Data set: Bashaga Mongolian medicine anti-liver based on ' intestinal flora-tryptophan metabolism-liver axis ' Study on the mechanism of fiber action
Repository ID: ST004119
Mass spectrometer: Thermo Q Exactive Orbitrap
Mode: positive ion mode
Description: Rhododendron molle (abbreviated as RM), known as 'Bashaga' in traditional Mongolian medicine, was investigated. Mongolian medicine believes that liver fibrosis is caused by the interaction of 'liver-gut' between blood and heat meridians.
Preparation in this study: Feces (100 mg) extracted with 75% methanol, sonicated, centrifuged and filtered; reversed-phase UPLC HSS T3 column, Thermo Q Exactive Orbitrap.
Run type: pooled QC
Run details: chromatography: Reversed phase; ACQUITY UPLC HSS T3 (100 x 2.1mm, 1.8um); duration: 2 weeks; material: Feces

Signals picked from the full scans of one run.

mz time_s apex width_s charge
389.249 634 3.4e5 17 -
180.022 634 3.4e5 51 -
612.467 634 3.3e5 15 -
200.219 634 3.2e5 15 -
297.242 634 3.1e5 15 -
453.262 634 3.0e5 26 -
570.421 634 3.0e5 23 -
737.502 634 2.9e5 8 -
172.957 634 2.8e5 21 -
543.366 634 2.6e5 19 -
517.371 634 2.6e5 19 -
561.397 634 2.6e5 43 -
293.211 634 2.4e5 17 -
162.907 634 2.3e5 49 -
513.420 634 2.2e5 30 -
228.233 634 2.2e5 13 -
501.849 636 1.6e6 6 -
293.248 636 1.6e6 9 -
479.350 636 1.1e6 11 1
513.338 636 1.1e6 21 1
200.245 636 1.0e6 60 -
413.342 636 9.9e5 11 -
469.344 636 9.7e5 9 -
130.534 636 9.5e5 64 -
469.293 636 9.1e5 15 -
504.306 636 8.8e5 19 2
378.194 636 8.6e5 11 -
782.562 636 8.3e5 6 -
110.519 636 6.7e5 17 -
611.428 636 5.8e5 21 -
545.382 636 4.3e5 36 -
627.423 636 3.4e5 21 -
573.413 636 2.8e5 17 -
852.604 636 2.6e5 21 -
388.724 636 2.3e5 34 -
477.359 641 2.4e6 9 2
415.357 641 1.9e6 28 -
479.836 641 1.2e6 13 -
433.368 641 1.1e6 13 1
936.683 641 9.9e5 9 -
369.261 641 8.8e5 6 -
364.306 641 4.6e5 9 -
208.015 641 2.3e5 19 -
892.656 643 2.2e6 9 1
442.168 643 2.0e6 19 1
112.051 643 9.7e5 17 -
130.164 643 6.1e5 47 -
230.140 643 4.7e5 96 -
430.377 643 3.7e5 9 -
380.301 643 2.9e5 15 -
853.584 645 1.6e6 6 -
443.352 645 1.6e6 11 -
485.357 645 9.3e5 13 -
445.168 645 3.7e5 9 -
572.364 645 2.5e5 21 -
720.525 645 2.3e5 13 -
200.257 645 2.2e5 28 -
363.289 647 6.3e5 11 -
135.117 647 4.5e5 13 -
483.309 647 4.0e5 11 -
607.491 647 3.8e5 13 -
658.400 647 3.4e5 38 -
575.467 649 1.6e6 30 1
425.378 649 7.4e5 19 -
606.914 649 5.2e5 9 -
421.310 651 2.0e6 9 1
629.417 651 1.9e6 13 1
584.401 651 1.3e6 9 -
439.321 651 1.2e6 9 -
165.091 651 8.1e5 11 -
587.381 651 6.3e5 13 -
345.204 651 5.3e5 15 -
205.123 651 4.4e5 19 -
304.300 651 2.9e5 24 -
130.522 651 2.6e5 21 -
483.345 651 2.3e5 21 -
444.165 653 1.5e6 19 -
399.326 653 1.3e6 15 1
307.263 653 1.0e6 9 -
685.461 653 9.4e5 6 -
363.183 653 8.0e5 6 -
382.332 653 8.0e5 6 -
584.422 653 7.9e5 9 -
446.162 653 5.6e5 17 -
401.341 653 5.4e5 13 -
542.318 653 5.3e5 137 -
740.564 653 4.8e5 9 -
533.328 653 4.4e5 13 -
364.233 653 3.9e5 49 -
441.334 653 3.7e5 9 -
291.232 653 2.4e5 24 -
248.150 653 2.2e5 21 -
288.217 653 2.0e5 17 -
520.839 656 2.2e6 6 -
102.092 656 2.0e6 90 -
663.949 656 8.5e5 9 -
296.295 656 5.0e5 11 -
718.584 656 4.5e5 11 -
670.467 656 4.1e5 9 -
612.323 656 3.0e5 25 -
199.181 656 2.9e5 53 -
670.364 656 2.8e5 34 -
129.147 656 2.5e5 9 -
557.445 656 2.3e5 28 -
633.454 658 2.0e6 8 1
496.348 658 7.7e5 6 -
123.079 660 2.3e6 8 -
641.435 660 1.7e6 11 2
643.912 660 1.4e6 13 2
281.248 660 1.3e6 8 -
263.237 660 8.2e5 8 -
544.869 660 5.8e5 11 -
675.423 660 5.6e5 8 -
101.071 660 4.0e5 15 -
122.072 660 3.9e5 28 -
330.300 660 3.4e5 11 -
690.404 660 1.9e5 13 -
545.402 662 2.3e6 6 -
481.366 662 2.0e6 28 -
842.583 662 1.8e6 8 -
847.539 662 1.5e6 8 1
441.373 662 1.2e6 21 -
602.364 662 1.2e6 6 2
370.332 662 9.5e5 13 -
629.440 662 5.5e5 41 -
542.390 662 5.1e5 11 -
476.410 662 5.0e5 15 -
411.326 662 3.8e5 30 -
388.223 662 3.5e5 28 -
517.371 662 3.4e5 11 -
504.441 662 3.3e5 11 -
528.318 662 2.1e5 34 -
203.180 664 2.3e6 8 -
193.159 664 2.2e6 8 -
175.148 664 1.8e6 8 -
315.268 664 1.7e6 8 -
501.376 664 1.6e6 8 1
580.351 664 1.5e6 6 2
229.195 664 1.5e6 8 -
191.180 664 1.3e6 8 -
219.174 664 1.2e6 8 -
215.179 664 1.2e6 8 -
397.383 664 1.2e6 11 -
257.226 664 1.1e6 13 -
133.101 664 1.0e6 8 -
231.211 664 1.0e6 6 -
247.206 664 9.8e5 8 -
245.226 664 9.8e5 8 -
163.148 664 9.4e5 8 -
201.164 664 8.9e5 8 -
161.133 664 8.0e5 8 -
147.117 664 6.3e5 11 -
611.429 664 6.2e5 26 1
118.066 664 6.2e5 11 -
149.133 664 4.9e5 13 -
123.117 664 4.2e5 11 -
415.394 664 3.5e5 11 -
431.389 664 3.3e5 23 -
110.072 664 2.1e5 26 -
452.395 666 2.2e6 8 -
457.350 666 2.2e6 6 -
284.295 666 2.1e6 11 -
413.324 666 1.6e6 6 -
798.557 666 1.3e6 8 1
803.512 666 1.2e6 8 -
408.369 666 9.9e5 11 -
633.507 666 7.7e5 11 -
500.843 666 6.7e5 8 -
484.276 666 4.1e5 40 -
536.325 668 2.2e6 8 -
445.331 668 1.9e6 8 -
759.486 668 1.2e6 8 -
423.362 668 1.1e6 13 -
430.331 668 1.0e6 11 -
599.425 668 9.7e5 8 -
429.337 668 9.7e5 11 -
646.474 668 9.5e5 30 -
369.298 668 9.3e5 11 -
522.856 668 7.1e5 8 -
661.407 668 6.2e5 17 -
638.535 668 5.1e5 32 -
603.498 668 4.9e5 64 -
644.458 668 4.6e5 43 -
440.228 668 3.7e5 32 -
382.244 668 3.6e5 66 -
427.320 668 3.1e5 17 -
385.256 668 2.2e5 21 -
509.357 670 2.1e6 8 1
200.228 670 2.0e6 68 1
577.411 670 1.4e6 6 2
579.889 670 8.1e5 6 -
471.300 670 3.4e5 17 -
485.324 670 3.3e5 11 -
473.309 670 2.4e5 21 -
374.727 670 2.2e5 28 -
165.091 673 5.0e5 6 -
645.470 675 2.1e6 36 -
396.347 675 1.9e6 9 -
123.079 675 1.8e6 9 -
362.306 675 1.5e6 6 -
